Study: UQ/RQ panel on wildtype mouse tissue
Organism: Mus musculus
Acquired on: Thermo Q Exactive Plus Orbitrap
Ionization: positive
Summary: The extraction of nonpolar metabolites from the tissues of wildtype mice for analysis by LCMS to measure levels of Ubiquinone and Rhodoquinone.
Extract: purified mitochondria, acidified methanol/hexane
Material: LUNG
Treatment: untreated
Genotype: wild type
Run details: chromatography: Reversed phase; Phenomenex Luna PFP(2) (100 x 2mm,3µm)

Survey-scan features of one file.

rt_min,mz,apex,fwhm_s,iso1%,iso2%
0.45,606.370,7.0e4,4,60,-
0.45,628.384,6.5e4,4,62,-
0.45,672.410,6.3e4,4,72,-
0.45,650.396,6.5e4,4,65,-
0.45,694.423,5.9e4,4,-,-
0.48,928.772,6.2e4,3,64,15
0.48,812.530,6.0e4,3,61,34
0.48,900.743,1.4e5,3,61,24
0.48,844.691,7.6e4,3,52,-
0.48,783.574,6.4e4,4,-,-
0.48,834.602,5.7e5,4,52,24
0.48,788.629,1.5e5,4,44,-
0.48,608.385,1.1e5,1,25,-
0.48,811.601,1.1e5,4,-,-
0.48,619.341,8.7e4,1,39,-
0.49,686.315,1.1e6,1,33,20
0.49,907.424,1.1e6,1,47,30
0.49,664.333,2.4e5,1,30,21
0.49,683.307,1.9e5,1,63,-
0.49,708.298,9.3e4,1,24,18
0.49,902.465,9.2e4,1,-,-
0.49,652.412,8.5e4,1,28,-
0.49,929.404,6.5e4,1,-,-
0.67,836.556,7.3e4,8,48,-
0.67,788.634,6.8e4,42,43,-
0.72,905.595,8.3e4,121,-,-
0.72,628.540,1.0e5,52,-,-
0.73,627.536,2.2e5,187,-,-
0.73,904.591,1.6e5,121,-,-
0.82,836.556,6.6e4,5,-,-
0.86,840.569,8.8e4,3,48,19
0.89,768.539,2.1e6,2,49,13
0.89,751.512,6.4e5,2,72,22
0.89,773.493,4.2e5,2,47,13
0.89,796.558,1.7e5,2,51,15
0.90,887.566,8.8e4,205,53,-
0.91,836.556,7.5e4,75,-,-
0.92,708.491,1.9e5,2,41,12
0.94,664.463,2.4e5,2,41,10
0.97,620.438,2.4e5,2,36,8
1.00,732.547,9.1e4,2,44,-
1.03,688.521,1.5e5,2,42,11
1.06,644.495,2.1e5,2,40,9
1.09,600.469,1.8e5,2,49,11
1.17,658.511,7.2e4,3,36,-
1.21,614.485,1.4e5,3,-,-
1.35,788.632,6.9e4,4,-,-
1.38,716.553,1.0e5,3,42,15
1.38,788.615,6.4e4,1,-,-
1.42,672.527,1.5e5,3,39,10
1.45,788.615,6.3e4,2,-,-
1.48,628.501,1.8e5,3,35,6
1.50,788.615,6.2e4,1,-,-
1.50,818.602,6.8e4,7,49,22
1.57,774.595,6.3e4,3,-,-
1.57,628.541,8.8e4,149,-,-
1.57,788.634,6.5e4,5,-,-
1.62,730.569,7.3e4,4,47,-
1.68,686.542,8.7e4,3,41,-
1.76,642.516,1.1e5,4,-,-
2.12,836.557,6.6e4,3,-,-
2.16,836.586,5.9e4,1,-,-
2.19,784.584,7.0e4,5,-,-
2.20,782.569,1.7e5,4,45,-
2.20,788.628,1.2e5,8,-,-
2.20,856.582,1.0e5,3,54,-
2.20,836.604,9.6e4,4,-,-
2.20,667.500,1.4e5,3,42,12
2.20,808.583,1.3e5,4,43,-
2.20,832.584,6.5e4,4,47,-
2.20,756.552,6.2e4,4,45,-
2.28,836.556,6.4e4,19,-,-
2.37,788.614,6.5e4,2,-,-
2.61,787.600,1.8e5,9,-,-
2.61,735.574,1.4e5,9,-,-
2.62,836.624,1.5e5,6,34,-
2.62,844.687,7.4e4,9,-,-
2.63,835.604,2.7e5,9,-,-
2.63,901.746,7.0e4,9,-,-
2.63,832.584,8.5e4,7,56,-
2.64,619.500,5.2e5,5,42,8
2.64,808.583,1.9e5,8,-,-
2.64,780.553,6.9e4,7,43,-
2.64,828.552,6.7e4,7,-,-
2.64,834.602,5.0e5,9,-,-
2.64,810.601,2.6e5,9,-,-
2.64,806.570,2.5e5,9,-,-
2.64,782.569,2.3e5,7,43,-
2.64,856.581,1.3e5,7,56,-
2.64,784.584,1.0e5,8,-,-
2.64,756.553,9.6e4,6,49,-
2.65,809.585,9.1e4,7,-,-
2.65,807.573,1.3e5,9,-,-
2.66,788.623,1.7e5,9,44,-
2.66,811.603,1.3e5,9,-,-
2.66,761.589,1.9e5,10,-,-
2.66,900.743,1.2e5,9,-,-
2.67,786.602,3.8e5,9,-,-
2.70,836.602,8.4e4,1,-,-
2.76,836.557,6.1e4,4,-,-
2.86,836.624,1.3e5,5,-,-
2.87,758.570,2.4e5,9,-,-
2.87,856.583,2.1e5,5,53,-
2.88,671.532,4.1e5,5,-,-
2.88,810.600,2.8e5,8,-,-
2.88,808.584,2.5e5,6,-,-
2.88,828.552,9.2e4,5,53,44
2.88,648.517,7.2e4,5,-,-
2.88,630.499,5.8e4,5,-,-
2.88,782.569,2.8e5,6,45,-
2.88,756.552,1.3e5,5,53,-
2.88,672.535,1.9e5,5,24,-
2.88,784.584,1.2e5,6,41,-
2.88,832.584,1.1e5,5,53,-
2.88,812.642,6.0e4,6,-,-
2.88,922.726,5.8e4,5,62,-
2.89,811.603,1.3e5,8,-,-
2.89,809.584,1.2e5,6,-,-
2.89,789.630,7.9e4,8,-,-
2.89,780.553,1.2e5,5,-,-
2.90,788.623,1.8e5,9,-,-
3.49,836.556,6.8e4,38,-,-
3.88,791.562,1.1e5,209,-,-
3.92,756.553,1.5e5,4,42,-
3.92,675.568,9.4e4,3,45,-
3.92,813.676,7.9e4,7,58,-
3.93,834.602,1.1e6,7,55,-
3.93,760.585,8.7e5,8,46,-
3.93,786.602,8.0e5,8,47,-
3.93,810.600,5.9e5,5,48,-
3.93,734.571,5.9e5,8,47,12
3.93,758.571,5.8e5,8,46,-
3.93,788.621,4.4e5,9,43,-
3.93,806.570,4.1e5,5,52,-
3.93,808.584,3.8e5,4,48,-
3.93,900.743,3.7e5,9,60,25
3.93,782.569,3.7e5,4,47,-
3.93,836.623,3.2e5,3,32,20
3.93,762.605,2.8e5,8,36,8
3.93,784.585,2.3e5,5,39,-
3.93,856.580,2.2e5,4,57,-
3.93,844.685,2.0e5,9,54,-
3.93,928.774,1.7e5,11,55,16
3.93,832.583,1.7e5,4,45,-
3.93,780.554,1.6e5,4,42,-
3.93,926.760,1.5e5,9,56,-
3.93,815.704,1.2e5,10,59,-
3.93,812.624,1.1e5,4,-,-
3.93,792.574,1.1e5,14,-,-
3.93,870.702,1.1e5,8,53,-
3.93,922.726,9.3e4,4,58,-
3.93,828.551,9.0e4,4,47,55
3.93,874.736,8.3e4,9,54,-
3.93,954.791,7.7e4,8,51,-
3.93,866.671,7.1e4,5,58,-
3.93,886.764,7.0e4,9,63,24
3.93,892.680,5.9e4,9,51,-
3.93,952.775,5.8e4,5,55,-
3.96,812.514,1.4e5,4,-,-
3.97,605.549,7.8e4,206,-,-
3.98,790.557,2.2e5,208,-,-
4.06,724.528,9.0e4,14,53,-
4.06,750.544,8.2e4,15,-,-
4.07,840.541,9.2e4,12,-,-
4.09,628.197,1.2e6,2,61,45
4.09,766.533,6.9e4,19,-,-
4.10,634.455,1.1e5,14,62,-
4.10,678.480,1.0e5,27,-,-
4.10,817.462,8.9e4,19,57,-
4.11,812.504,3.1e5,9,52,-
4.11,722.509,1.1e5,15,-,-
4.12,644.501,8.6e4,25,-,-
4.12,658.508,6.9e4,18,49,-
4.13,648.390,4.7e5,3,44,10
4.13,676.416,1.4e5,3,-,-
4.13,716.550,9.3e4,30,47,28
4.13,906.555,7.7e4,8,60,-
4.14,702.537,6.1e4,20,-,-
4.15,672.524,1.4e5,16,45,-
4.15,628.500,1.4e5,15,-,-
4.15,610.623,7.4e4,9,41,-
4.15,600.471,7.4e4,25,-,-
4.15,606.472,6.2e4,10,67,-
4.16,856.519,9.3e4,10,70,23
4.16,686.534,9.0e4,14,-,-
4.16,635.480,7.8e4,4,-,-
4.16,700.553,7.6e4,14,-,-
4.17,642.512,1.1e5,17,-,-
4.17,688.521,8.2e4,28,-,-
4.17,744.583,6.3e4,18,-,-
4.18,631.362,1.5e5,6,43,-
4.18,621.443,6.5e4,17,-,-
4.21,935.569,7.8e4,6,47,-
4.22,735.550,1.1e5,9,77,-
4.22,612.504,8.3e4,17,34,-
4.22,619.460,8.3e4,10,63,-
4.22,656.532,7.1e4,2,-,-
4.22,780.584,6.9e4,14,78,-
4.22,751.568,6.0e4,20,83,-
4.22,616.464,5.8e4,16,-,-
4.23,685.394,1.9e5,30,-,-
4.23,708.492,1.4e5,23,-,-
4.23,729.419,1.4e5,18,-,-
4.23,648.480,1.0e5,11,66,-
4.23,693.543,6.3e4,3,58,-
4.23,732.557,6.1e4,36,53,-
4.23,838.631,6.1e4,12,48,-
4.24,632.395,2.6e6,2,44,-
4.24,615.370,1.9e6,2,44,10
4.24,702.215,1.8e6,2,66,54
4.24,660.424,9.7e5,4,-,-
4.24,607.392,5.3e5,2,-,-
4.24,632.987,1.5e5,12,21,8
4.24,706.522,1.2e5,12,64,-
4.24,764.563,1.1e5,12,72,-
4.24,677.503,1.0e5,5,69,-
4.24,793.585,8.4e4,14,78,-
4.24,822.606,7.7e4,12,70,-
4.24,681.486,7.6e4,13,-,-
4.24,653.454,7.4e4,4,-,-
4.24,702.425,7.3e4,2,-,-
4.25,691.534,1.3e5,11,30,-
4.25,675.518,6.9e4,11,-,-
4.27,603.457,1.8e5,12,35,-
4.27,604.459,6.6e4,6,-,-
4.27,880.640,5.7e4,9,-,-
4.28,661.511,2.7e5,10,76,-
4.28,632.484,2.2e5,13,42,-
4.28,962.633,1.9e5,4,68,26
4.28,603.966,1.1e5,14,-,-
4.29,656.512,1.2e5,6,64,-
4.29,601.476,6.1e4,6,-,-
4.29,730.425,5.9e4,13,-,-
4.30,786.481,1.1e5,3,-,-
4.31,638.463,7.7e4,4,-,-
4.31,608.555,7.6e4,4,47,-
4.32,710.489,4.1e5,3,-,-
4.32,690.528,3.1e5,10,71,-
4.32,752.495,8.5e4,3,44,-
4.32,707.468,6.5e4,3,-,-
4.33,647.421,4.0e5,3,-,-
4.33,719.548,3.0e5,10,83,-
4.33,614.480,8.4e4,23,-,-
4.33,709.500,6.4e4,22,-,-
4.34,695.444,1.5e6,2,-,-
4.34,712.470,1.3e6,2,48,11
4.34,740.500,7.6e5,2,-,-
4.34,620.437,1.9e5,31,-,-
4.34,672.534,6.0e4,4,-,-
4.36,697.477,1.3e6,2,26,-
4.36,717.418,2.9e5,2,47,-
4.36,748.569,2.8e5,9,85,-
4.36,612.609,9.5e4,23,43,-
4.36,614.624,7.2e4,17,-,-
4.36,686.399,7.0e4,25,-,-
4.36,666.597,6.8e4,5,-,-
4.36,611.354,6.3e4,4,27,-
4.37,679.450,7.4e6,2,47,12
4.37,724.507,2.0e6,2,48,13
4.37,776.233,1.4e6,2,72,57
4.37,701.429,1.2e6,2,-,-
4.37,777.590,2.6e5,7,83,-
4.37,806.610,2.0e5,7,95,-
4.37,766.512,1.5e5,2,57,-
4.37,634.445,6.6e4,12,63,-
4.38,835.631,1.4e5,7,91,-
4.38,621.438,5.8e4,7,-,-
4.39,864.652,9.2e4,7,94,-
4.39,652.562,6.1e4,7,43,-
4.40,711.435,1.5e5,2,-,-
4.43,627.419,1.2e5,3,-,-
4.43,658.517,7.1e4,7,-,-
4.44,710.454,4.2e5,4,57,20
4.44,664.459,2.5e5,29,-,-
4.44,893.684,7.2e4,7,77,-
4.44,709.506,6.5e4,6,-,-
4.44,736.628,6.5e4,5,-,-
4.44,615.488,6.5e4,6,-,-
4.44,922.702,6.3e4,6,56,-
4.44,643.532,5.6e4,7,-,-
4.45,647.424,5.4e6,2,44,-
4.45,726.485,1.0e6,2,47,-
4.45,703.409,5.9e5,2,41,-
4.45,623.387,4.3e5,2,42,17
4.46,649.405,3.0e6,2,44,10
4.46,694.460,8.2e5,2,48,13
4.46,677.427,3.3e5,2,-,-
4.46,671.383,3.3e5,2,40,-
4.46,722.492,2.4e5,4,56,-
4.47,752.510,7.3e4,10,-,-
4.47,725.462,7.2e4,2,-,-
4.48,666.429,3.4e5,3,43,-
4.48,644.506,7.7e4,3,-,-
4.49,638.578,9.0e4,12,-,-
4.49,736.651,7.3e4,9,-,-
4.50,850.253,7.3e5,2,77,70
4.50,639.384,3.5e5,2,42,-
4.50,710.583,1.1e5,4,-,-
4.50,680.609,9.9e4,13,-,-
4.50,864.703,9.0e4,5,-,-
4.50,652.578,8.3e4,2,-,-
4.50,738.637,8.2e4,4,-,-
4.50,750.653,6.8e4,4,-,-
4.50,723.487,6.3e4,9,-,-
4.50,636.388,6.3e4,2,-,-
4.50,874.617,5.7e4,6,-,-
4.50,774.594,5.6e4,38,-,-
4.50,668.609,5.6e4,3,-,-
4.51,888.639,4.3e5,3,52,23
4.51,738.488,3.1e5,2,51,-
4.51,721.457,2.3e5,2,-,-
4.51,672.542,2.2e5,6,58,-
4.51,816.622,1.6e5,6,57,-
4.51,860.608,1.4e5,2,63,-
4.51,798.650,1.4e5,4,70,49
4.51,654.567,1.3e5,6,43,-
4.51,803.604,9.5e4,5,-,-
4.51,806.663,9.4e4,7,-,-
4.51,767.511,8.1e4,3,-,-
4.51,808.688,8.1e4,4,-,-
4.51,633.528,7.8e4,4,-,-
4.51,731.556,7.6e4,4,-,-
4.51,626.568,5.8e4,6,-,-
4.52,608.527,1.2e6,3,42,-
4.52,740.500,5.6e5,4,-,-
4.52,830.636,5.1e5,5,59,-
4.52,768.530,5.0e5,2,-,-
4.52,712.470,3.5e5,3,52,-
4.52,717.425,2.7e5,3,44,-
4.52,766.515,2.2e5,5,51,-
4.52,695.444,2.0e5,4,-,-
4.52,832.655,1.8e5,7,-,-
4.52,743.442,1.6e5,2,48,-
4.52,637.397,1.5e5,3,36,-
4.52,804.614,9.7e4,6,-,-
4.52,677.495,9.2e4,2,-,-
4.52,766.658,8.8e4,7,45,-
4.52,728.587,7.8e4,4,-,-
4.52,821.568,7.0e4,6,-,-
4.52,857.671,6.8e4,7,-,-
4.52,895.739,6.7e4,3,-,-
4.52,789.598,6.6e4,7,-,-
4.52,711.574,6.5e4,5,-,-
4.53,617.516,5.0e6,2,44,10
4.53,634.542,3.5e6,3,45,11
4.53,658.542,2.0e6,3,53,-
4.53,639.496,1.5e6,2,42,-
4.53,684.557,1.2e6,3,54,-
4.53,641.514,1.1e6,2,50,-
4.53,667.530,5.5e5,2,51,-
4.53,689.510,4.7e5,3,50,107
4.53,613.481,4.7e5,3,50,15
4.53,601.519,3.0e5,3,31,-
4.53,835.588,2.9e5,4,85,-
4.53,749.520,1.4e5,3,-,-
4.53,757.621,1.3e5,6,-,-
4.53,810.686,1.2e5,5,-,-
4.53,788.614,1.1e5,4,-,-
4.53,817.468,8.2e4,15,53,-
4.53,629.556,8.1e4,6,-,-
4.53,742.477,7.7e4,4,-,-
4.53,657.525,7.7e4,6,-,-
4.53,717.552,7.4e4,9,-,-
4.53,678.478,7.3e4,6,-,-
4.53,756.610,6.6e4,4,-,-
4.53,829.638,6.4e4,4,-,-
4.53,927.754,5.7e4,3,-,-
4.54,959.795,1.2e5,4,63,-
4.54,615.586,1.2e5,7,-,-
4.54,706.510,1.2e5,6,-,-
4.54,844.667,1.1e5,4,-,-
4.54,897.743,1.0e5,4,-,-
4.54,900.753,9.6e4,4,70,-
4.54,625.521,8.6e4,2,-,-
4.54,921.735,8.5e4,4,-,-
4.54,707.485,8.5e4,4,-,-
4.54,870.703,8.2e4,4,-,-
4.54,928.779,7.2e4,3,-,-
4.54,811.675,7.1e4,8,-,-
4.54,967.719,6.8e4,4,-,-
4.54,917.698,6.3e4,7,-,-
4.54,942.721,6.2e4,4,86,60
4.54,801.656,5.6e4,9,-,-
4.55,607.393,3.5e6,2,43,-
4.55,624.419,1.2e6,2,-,-
4.55,652.451,1.0e6,2,45,-
4.55,660.552,7.7e5,3,46,-
4.55,680.478,6.7e5,2,-,-
4.55,644.486,4.0e5,3,-,-
4.55,744.567,2.7e5,5,60,30
4.55,937.808,2.6e5,4,71,-
4.55,758.579,2.5e5,6,53,50
4.55,629.374,2.1e5,3,-,-
4.55,936.755,2.0e5,3,-,-
4.55,962.783,1.6e5,2,62,36
4.55,812.511,1.5e5,6,51,-
4.55,662.570,1.4e5,4,-,-
4.55,694.459,1.3e5,2,-,-
4.55,626.421,1.2e5,2,-,-
4.55,645.501,1.1e5,2,-,-
